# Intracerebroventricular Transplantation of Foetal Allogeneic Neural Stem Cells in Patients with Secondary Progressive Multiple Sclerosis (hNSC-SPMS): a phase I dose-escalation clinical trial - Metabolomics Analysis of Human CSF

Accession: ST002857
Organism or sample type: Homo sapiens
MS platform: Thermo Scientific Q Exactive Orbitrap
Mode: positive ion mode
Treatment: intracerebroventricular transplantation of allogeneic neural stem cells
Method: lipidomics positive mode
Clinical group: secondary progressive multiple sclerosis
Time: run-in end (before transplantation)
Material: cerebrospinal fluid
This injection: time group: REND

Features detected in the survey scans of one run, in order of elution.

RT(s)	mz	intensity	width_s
171	519.3438	2.9e4	42
171	261.1307	2.7e4	77
173	685.1853	6.3e4	7
173	459.2856	2.6e4	48
173	425.3629	2.5e4	5
173	688.1855	2.5e4	5
174	965.2969	1.1e5	5
174	924.2699	8.2e4	5
174	461.3623	2.1e4	7
175	751.5620	4.4e4	7
175	707.1693	4.2e4	8
175	597.1346	3.8e4	5
175	723.5132	3.7e4	8
177	721.5069	2.4e5	8
177	246.1371	1.8e5	77
177	245.1411	1.8e5	60
177	680.4806	4.3e4	8
177	167.0486	4.1e4	48
177	208.1334	1.8e4	23
177	154.1230	1.7e4	13
178	241.0859	1.6e5	80
178	263.1343	1.1e5	56
178	142.0350	6.0e4	56
178	852.2291	5.4e4	7
178	893.2562	4.2e4	8
178	260.0808	4.1e4	53
178	203.0768	3.9e4	40
178	242.1238	3.3e4	47
178	325.0595	1.7e4	14
179	185.0859	5.7e4	57
179	176.9832	4.7e4	55
179	394.3461	4.3e4	7
179	325.0235	3.9e4	44
179	206.0277	3.7e4	46
179	222.0052	3.1e4	46
179	226.1095	3.0e4	37
179	241.0263	2.1e4	26
179	183.0481	1.9e4	14
181	264.1723	1.7e5	50
181	326.0938	1.2e5	34
